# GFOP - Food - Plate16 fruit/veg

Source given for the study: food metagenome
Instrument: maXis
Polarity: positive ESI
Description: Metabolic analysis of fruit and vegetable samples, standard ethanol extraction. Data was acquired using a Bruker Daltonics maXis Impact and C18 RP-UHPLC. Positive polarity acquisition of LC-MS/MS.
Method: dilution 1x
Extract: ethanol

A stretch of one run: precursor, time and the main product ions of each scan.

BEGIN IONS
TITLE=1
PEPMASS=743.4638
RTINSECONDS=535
135.1186 2
148.9979 21
184.0739 100
185.0775 6
465.2349 4
595.4732 6
596.4757 3
597.4761 3
599.5030 10
600.5026 3
617.4567 16
618.4581 8
743.4629 18
END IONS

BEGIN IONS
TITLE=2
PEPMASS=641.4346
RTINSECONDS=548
135.1168 5
389.2560 5
447.2906 5
641.4366 100
END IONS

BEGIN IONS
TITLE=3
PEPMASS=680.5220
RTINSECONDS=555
97.1014 3
184.0756 6
264.2657 6
265.2513 5
266.2570 2
272.2563 3
282.2812 13
300.2909 25
301.2947 4
365.1409 3
536.5071 7
537.5132 3
554.5142 100
555.5171 38
556.5223 9
557.4560 3
END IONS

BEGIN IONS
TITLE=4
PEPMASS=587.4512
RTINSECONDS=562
587.4498 100
587.5417 5
END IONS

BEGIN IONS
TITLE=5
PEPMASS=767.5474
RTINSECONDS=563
86.0979 4
124.9999 3
146.9810 14
184.0733 100
185.0786 8
186.0770 2
335.2599 3
478.3294 2
500.3165 3
573.4883 4
574.5070 3
595.4740 10
596.4205 2
596.4744 8
597.4901 8
598.4901 3
719.4727 7
720.4691 6
756.5606 13
757.5566 7
765.4468 6
END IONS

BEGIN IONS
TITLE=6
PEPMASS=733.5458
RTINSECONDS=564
120.9648 1
121.1006 1
164.0125 1
177.0925 1
184.0728 6
575.5093 1
589.5119 1
595.4780 3
596.4766 1
597.4836 1
695.4623 1
731.5951 1
733.5437 100
END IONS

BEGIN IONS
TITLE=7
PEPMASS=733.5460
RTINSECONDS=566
120.9645 3
164.0096 5
184.0736 19
545.4568 3
559.4749 3
575.5035 3
589.5111 3
595.4706 9
597.4869 6
695.4667 3
731.5938 3
733.5435 100
END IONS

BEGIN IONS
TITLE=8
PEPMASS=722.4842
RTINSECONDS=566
95.0880 3
105.0688 3
109.0981 5
121.1002 9
123.1145 3
135.1169 10
137.1282 3
147.1181 7
148.9958 16
149.1337 3
155.0099 5
173.1365 7
183.0439 12
261.2231 14
263.2394 5
317.2495 4
335.2574 15
336.2647 8
337.2751 4
338.2831 3
575.5070 9
576.5109 16
577.5132 9
578.5112 13
595.3983 3
595.4737 100
596.4126 4
596.4768 34
597.4790 21
598.4847 8
599.5067 23
600.5121 6
601.5162 4
621.4859 4
622.4843 3
719.4651 6
END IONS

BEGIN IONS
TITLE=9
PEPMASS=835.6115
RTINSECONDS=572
116.0720 1
146.9787 2
184.0725 2
262.0496 6
573.4916 13
574.4910 5
575.5072 2
719.4662 3
720.4676 1
778.5339 5
779.5396 5
835.6132 100
END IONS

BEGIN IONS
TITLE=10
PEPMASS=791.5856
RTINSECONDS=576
177.1151 1
184.0719 4
185.0771 1
257.2487 1
778.5418 1
791.5846 100
END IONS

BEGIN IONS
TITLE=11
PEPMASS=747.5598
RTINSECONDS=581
95.0878 1
109.1003 1
148.9977 30
150.0017 1
167.0099 2
184.0770 2
261.2224 1
263.2388 1
465.2411 3
466.2404 1
467.2541 3
468.2606 1
485.2623 1
597.4863 8
598.4897 4
599.4984 1
601.5151 1
602.5201 1
603.5341 1
618.4587 2
619.4685 18
620.4741 10
621.4756 3
622.4875 1
623.5056 1
637.4846 2
638.4877 1
709.3814 3
710.3848 1
744.4608 2
745.4788 24
747.5596 100
END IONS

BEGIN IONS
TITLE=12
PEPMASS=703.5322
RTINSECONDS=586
95.0824 1
97.1018 1
109.0996 1
121.1034 1
123.1183 1
137.1297 1
147.1177 1
183.0426 2
201.0541 1
239.2379 2
263.2391 3
313.2756 4
337.2731 1
575.5038 30
576.5076 14
577.5142 3
578.5157 1
703.5342 100
END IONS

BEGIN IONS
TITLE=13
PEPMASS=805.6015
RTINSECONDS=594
89.0634 1
121.1003 1
135.1133 1
146.9803 4
184.0733 3
263.2603 1
304.2599 1
333.2798 2
337.2748 1
376.3198 1
389.3034 3
407.3143 1
579.4599 1
580.4735 1
597.4901 1
599.5063 2
621.4864 3
622.4885 1
669.5417 8
670.5557 1
745.4786 3
746.4749 1
805.6004 100
END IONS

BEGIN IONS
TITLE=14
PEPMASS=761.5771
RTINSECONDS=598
125.0010 2
164.0086 2
184.0738 57
185.0768 15
186.0787 6
239.2374 2
321.2443 1
335.2587 2
575.5040 16
576.5087 7
577.5121 1
623.5022 1
757.5275 2
758.0166 10
758.5524 9
759.0256 3
759.5599 2
761.5751 100
END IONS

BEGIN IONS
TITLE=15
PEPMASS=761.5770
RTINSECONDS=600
86.0966 1
125.0007 2
164.0082 1
184.0735 59
185.0767 16
186.0773 6
239.2366 2
263.2333 2
313.2815 1
337.2756 1
573.4888 1
575.5045 18
576.5062 6
577.5136 3
623.4985 1
721.4713 1
758.0231 6
758.5567 8
759.0142 2
759.5753 3
761.5756 100
END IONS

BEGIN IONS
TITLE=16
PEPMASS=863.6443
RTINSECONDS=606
140.0679 1
270.9042 1
441.2996 1
467.2509 1
510.1850 1
512.1979 1
597.4883 2
598.4886 1
621.9335 1
693.4449 1
765.4478 1
781.4327 1
786.5460 1
809.3834 1
818.4059 1
846.4443 1
863.6427 100
END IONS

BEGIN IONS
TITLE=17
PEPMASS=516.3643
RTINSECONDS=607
505.3352 5
514.5330 5
516.3616 100
END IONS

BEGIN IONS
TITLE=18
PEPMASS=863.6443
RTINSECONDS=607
133.0841 1
270.9067 1
510.1835 2
512.2022 1
513.1984 1
597.5009 1
598.5036 1
680.6649 1
693.4400 1
765.4437 1
781.4294 1
786.5475 1
849.3870 2
861.6042 1
863.6436 100
END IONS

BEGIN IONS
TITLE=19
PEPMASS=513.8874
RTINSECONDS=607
213.2215 100
END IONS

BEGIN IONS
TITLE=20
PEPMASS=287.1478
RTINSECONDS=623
115.0544 24
116.9713 5
118.9675 4
133.9768 5
135.0440 51
135.9691 5
136.0470 6
138.0923 8
143.0494 28
159.0460 5
171.0439 30
172.0481 7
173.0589 5
192.8720 5
201.0550 100
202.0584 13
210.8825 10
212.8870 6
222.8653 5
228.8945 16
229.8978 5
230.8859 5
233.9008 6
238.8853 4
251.9140 4
253.9053 5
256.8927 8
END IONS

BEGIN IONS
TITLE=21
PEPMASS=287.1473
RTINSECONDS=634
115.0543 27
115.9643 6
116.9704 7
135.0439 42
135.9709 6
136.0438 5
138.0936 5
143.0489 27
151.1015 5
171.0442 25
173.0602 4
201.0551 100
202.0578 23
210.8831 6
212.8775 3
214.8775 3
215.8889 4
228.8938 19
230.8913 5
233.9008 4
235.8982 5
238.8785 7
240.8727 5
246.9034 5
251.9103 4
256.8912 5
287.1513 4
END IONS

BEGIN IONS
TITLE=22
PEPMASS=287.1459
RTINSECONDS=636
115.0544 22
115.9640 9
116.9706 8
117.9616 4
118.9694 3
134.0987 5
135.0435 50
135.9721 3
136.0470 7
138.0940 4
143.0488 24
159.0491 4
171.0452 26
172.0487 8
173.0609 9
201.0545 100
202.0590 19
210.8844 12
220.8750 4
228.8934 14
230.8927 11
233.8983 16
234.8959 5
238.8775 5
246.9065 6
251.9163 4
256.8895 5
285.3001 4
END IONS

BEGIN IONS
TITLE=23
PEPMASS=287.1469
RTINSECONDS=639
115.0546 24
115.9629 5
117.9585 4
133.9724 4
135.0433 51
136.0434 4
143.0496 15
144.0512 3
151.0999 4
159.0442 5
171.0431 18
172.0482 2
173.0604 11
192.8649 3
194.8713 3
201.0548 100
202.0568 14
210.8860 9
212.8836 4
228.8955 11
230.8719 2
230.8875 4
233.9018 4
235.8971 5
238.8793 4
240.8726 4
246.9046 3
251.9124 5
256.8836 3
258.8899 3
261.8939 3
287.1443 4
END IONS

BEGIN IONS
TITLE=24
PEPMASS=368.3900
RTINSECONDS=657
88.0747 2
102.0910 2
228.2298 3
343.0818 12
368.3898 100
END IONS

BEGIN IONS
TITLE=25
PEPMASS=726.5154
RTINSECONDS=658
81.0689 3
95.0849 4
107.0851 2
109.1008 5
121.1013 3
123.1170 3
133.1016 2
135.1170 2
137.1323 3
148.9976 23
149.1315 2
155.0117 2
183.0423 8
245.2287 4
263.2380 11
337.2753 16
338.2765 3
575.4995 6
577.5244 3
596.4763 2
597.4835 17
598.4883 6
599.5045 100
600.5070 36
601.5122 9
723.4890 17
724.4943 6
726.5162 3
END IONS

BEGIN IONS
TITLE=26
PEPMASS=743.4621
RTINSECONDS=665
95.0854 4
121.1042 3
148.9974 82
167.0089 5
170.9809 5
183.0431 8
239.2389 3
263.2385 8
301.2116 6
313.2754 4
323.1993 3
335.2516 3
337.2742 7
465.2376 16
466.2423 3
467.2537 19
468.2603 3
485.2664 3
487.2205 10
488.2315 3
573.4897 49
574.4915 17
575.5064 6
597.4885 8
598.4929 4
599.5044 100
600.5084 31
601.5128 10
617.4557 5
618.4641 4
619.4699 10
620.4722 4
621.4847 75
622.4918 18
639.5000 3
743.4579 98
END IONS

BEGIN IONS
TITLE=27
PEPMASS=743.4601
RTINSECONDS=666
95.0860 5
121.0991 4
123.1157 4
135.1179 3
148.9977 90
163.1444 3
167.0090 7
170.9781 3
183.0430 11
263.2355 10
301.2128 7
313.2743 7
323.1985 5
335.2572 4
337.2713 5
443.2568 4
465.2351 11
467.2547 14
485.2655 3
487.2196 14
573.4899 49
574.4923 16
575.5022 5
595.4712 4
597.4889 8
598.4920 5
599.5044 86
600.5079 34
601.5121 5
617.4564 7
618.4556 4
619.4703 10
620.4768 4
621.4868 64
622.4875 19
743.4609 100
END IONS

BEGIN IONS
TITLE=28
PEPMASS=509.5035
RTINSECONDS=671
253.2653 9
254.2497 81
255.2507 15
271.2776 11
281.2968 10
282.2802 100
283.2810 22
299.3098 24
300.3093 5
506.5295 51
507.3331 12
507.5325 33
END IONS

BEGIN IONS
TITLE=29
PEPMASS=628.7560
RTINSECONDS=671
380.2502 6
380.7534 3
389.2497 5
438.2899 9
467.3147 3
467.8106 4
473.4146 8
505.3322 4
563.3760 7
628.7578 100
END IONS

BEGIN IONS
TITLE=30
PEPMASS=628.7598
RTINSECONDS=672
117.0882 5
313.2016 4
331.2094 5
338.3028 4
380.2455 5
389.2489 8
409.2686 5
438.2854 4
447.2967 4
497.3356 3
505.3279 3
563.3832 4
621.4210 6
625.3871 3
628.7601 100
END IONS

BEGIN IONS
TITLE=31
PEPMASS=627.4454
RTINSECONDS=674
273.1899 22
294.3114 23
338.3091 28
389.2498 33
438.2802 24
447.2914 30
467.3131 30
472.4142 24
505.3401 27
542.0052 29
621.4179 27
624.0316 100
END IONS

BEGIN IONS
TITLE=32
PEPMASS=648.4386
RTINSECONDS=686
99.0787 3
175.1337 2
351.2240 4
380.2478 4
389.2505 4
409.2730 4
438.2860 5
447.2916 2
467.3151 3
505.3338 4
525.3478 3
563.3776 4
645.5508 3
646.5424 3
648.4417 100
END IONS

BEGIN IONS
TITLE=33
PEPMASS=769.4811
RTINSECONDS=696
170.9801 6
184.0741 7
195.0027 3
323.2002 2
325.2143 11
326.2136 3
337.2748 2
467.2514 8
488.2250 2
489.2397 14
490.2195 2
599.5089 10
600.5173 3
601.5158 2
639.4947 2
706.6322 2
767.4610 10
769.4778 100
END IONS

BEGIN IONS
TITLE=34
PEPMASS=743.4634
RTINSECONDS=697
81.0696 2
107.0865 2
109.1021 3
124.9398 2
135.1166 2
137.1339 2
148.9974 57
161.1334 2
167.0079 5
170.9777 6
183.0430 2
263.2347 4
301.2133 9
302.2191 2
313.2680 2
323.1972 8
443.2532 3
465.2362 13
466.2421 3
467.2531 7
487.2231 8
488.2269 2
573.4888 10
574.4909 3
597.4982 2
599.5043 43
600.5062 15
601.5091 4
617.4586 4
619.4782 4
620.4702 2
621.4864 39
622.4929 11
639.4963 2
741.5320 5
743.4606 100
END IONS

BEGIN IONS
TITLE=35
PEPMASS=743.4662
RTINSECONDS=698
95.0860 3
107.0857 4
109.0988 5
123.1161 4
135.1158 4
148.9973 83
167.0092 9
170.9815 4
183.0393 4
245.2274 3
263.2355 8
301.2134 8
313.2743 3
323.2001 6
337.2699 3
443.2525 4
465.2363 12
466.2437 4
467.2527 11
485.2698 4
487.2154 11
573.4895 25
574.4829 7
595.4752 3
597.4895 8
599.5035 87
600.5085 28
601.5123 6
603.5253 2
617.4539 7
618.4457 3
619.4693 7
621.4869 68
622.4901 15
741.5262 6
743.4601 100
END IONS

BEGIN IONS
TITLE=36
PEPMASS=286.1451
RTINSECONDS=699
115.0551 12
115.9623 9
133.9712 6
135.0456 35
143.0505 20
159.0449 8
171.0444 12
201.0556 100
202.0551 11
210.8852 11
212.8825 6
215.8873 5
222.8638 5
228.8920 18
229.8969 5
230.8745 6
230.8902 7
232.8923 5
233.8995 13
238.8773 11
256.8908 6
257.8907 5
258.8841 7
286.1445 14
END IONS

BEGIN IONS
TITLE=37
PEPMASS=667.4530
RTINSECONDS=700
95.0453 4
99.0806 4
109.1038 4
165.0936 4
348.3275 11
350.3476 5
366.3385 80
367.3422 19
380.2429 4
389.2480 4
438.2902 6
467.3079 5
475.2942 4
481.3029 4
495.3247 4
500.4495 4
505.3273 4
516.4478 5
534.4527 12
591.3637 4
613.4784 7
621.4169 5
667.4521 100
END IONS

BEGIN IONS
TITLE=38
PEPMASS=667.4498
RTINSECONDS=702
348.3272 3
349.3281 2
351.2253 4
366.3382 43
367.3443 9
380.2515 2
389.2591 3
409.2700 3
423.7658 3
438.2844 4
438.7819 3
447.2910 4
467.3134 6
475.2863 3
481.3081 3
481.8059 2
496.3308 3
505.3344 3
534.4514 11
535.4517 4
539.3499 2
554.8766 3
591.3788 2
651.4358 4
651.7731 3
665.5031 4
667.4531 100
END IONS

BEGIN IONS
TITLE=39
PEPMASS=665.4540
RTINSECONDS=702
114.0550 9
215.1455 8
366.3394 100
367.3407 15
380.2419 9
389.2518 11
409.7698 8
417.2436 8
438.2847 8
447.2980 16
452.2901 10
467.3062 14
467.8178 8
475.2966 13
496.8278 8
505.3369 13
510.8228 7
525.3541 9
534.4606 12
563.3807 15
591.3735 8
621.4190 10
651.4365 10
651.7593 7
663.4713 7
END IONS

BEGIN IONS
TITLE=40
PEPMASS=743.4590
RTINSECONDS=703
95.0848 1
123.1175 1
148.9977 32
153.1268 1
167.0089 4
170.9803 7
183.0414 1
245.2289 2
263.2397 2
301.2117 8
302.2187 1
323.1978 5
324.1996 1
337.2739 1
443.2537 4
465.2380 15
466.2409 4
467.2552 5
487.2220 11
488.2288 3
573.4912 4
574.4966 1
597.4840 1
599.4293 1
599.5051 21
600.5082 7
601.5156 2
617.4584 2
619.4711 2
620.4658 1
621.4868 20
622.4890 6
639.4996 2
672.5642 1
715.4263 1
743.4609 100
END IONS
